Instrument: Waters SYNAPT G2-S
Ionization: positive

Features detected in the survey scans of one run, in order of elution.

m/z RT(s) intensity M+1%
607.386 1367 4.4e2 -
788.607 1370 4.5e2 -
374.340 1370 4.5e2 -
149.045 1370 3.6e2 -
198.991 1370 3.1e2 -
365.132 1370 2.6e2 -
389.190 1370 2.5e2 -
329.211 1370 2.4e2 -
323.196 1374 4.0e2 -
782.718 1374 3.2e2 -
332.213 1374 2.8e2 -
261.195 1374 2.8e2 -
786.235 1374 2.4e2 -
315.178 1378 4.2e2 -
652.409 1378 3.7e2 -
523.596 1378 3.0e2 -
340.392 1378 3.0e2 -
238.195 1378 2.1e2 -
109.101 1378 2.1e2 -
837.243 1382 7.9e2 -
342.016 1382 6.8e2 -
277.190 1382 4.2e2 -
600.462 1382 3.9e2 -
352.102 1382 3.2e2 -
234.082 1382 2.9e2 -
547.357 1382 2.8e2 -
252.170 1382 2.8e2 -
320.293 1387 4.6e2 -
287.126 1387 3.9e2 -
373.218 1387 3.2e2 -
503.327 1387 2.9e2 -
124.088 1390 8.3e2 -
577.369 1390 6.9e2 -
509.358 1390 6.0e2 -
280.095 1390 5.4e2 -
126.022 1390 5.3e2 -
836.769 1390 3.0e2 -
797.737 1390 2.9e2 -
137.096 1390 2.6e2 -
537.162 1395 9.8e2 -
837.765 1395 4.3e2 -
238.179 1395 3.6e2 -
224.058 1395 2.7e2 -
311.203 1395 2.4e2 -
723.507 1398 8.6e2 -
673.339 1398 4.6e2 -
810.751 1398 4.4e2 -
405.219 1398 4.2e2 -
504.107 1398 3.7e2 -
223.063 1398 2.8e2 -
796.728 1402 5.4e2 -
218.108 1402 5.0e2 -
753.233 1402 5.0e2 -
439.198 1402 4.1e2 -
429.296 1402 3.5e2 -
137.108 1402 2.7e2 -
838.233 1407 5.1e2 -
503.333 1407 4.4e2 -
817.671 1407 3.6e2 -
690.195 1407 3.3e2 -
437.203 1407 3.1e2 -
816.640 1407 2.9e2 -
154.124 1407 2.7e2 -
395.168 1410 5.9e2 -
296.294 1410 3.8e2 -
264.197 1410 3.1e2 -
202.179 1410 2.4e2 -
834.755 1410 2.4e2 -
355.219 1410 2.3e2 -
782.134 1415 8.0e2 -
709.121 1415 4.4e2 -
788.610 1415 4.2e2 -
459.308 1415 3.8e2 -
388.253 1415 3.5e2 -
702.412 1415 3.0e2 -
538.157 1419 7.4e2 -
561.374 1419 5.1e2 -
786.592 1419 4.3e2 -
134.070 1419 3.5e2 -
166.109 1419 3.2e2 -
815.645 1419 3.0e2 -
754.240 1419 2.4e2 -
439.193 1423 7.5e2 -
262.180 1423 4.1e2 -
822.758 1423 3.8e2 -
567.329 1423 3.4e2 -
227.200 1423 2.9e2 -
279.208 1423 2.6e2 -
227.183 1427 7.2e2 -
416.035 1427 6.8e2 -
533.347 1427 6.2e2 -
401.264 1427 5.9e2 -
283.173 1427 5.5e2 -
764.214 1427 5.4e2 -
376.357 1427 4.2e2 -
526.427 1427 2.8e2 -
750.519 1427 2.8e2 -
413.268 1430 5.5e2 -
761.395 1430 3.2e2 -
835.748 1430 3.0e2 -
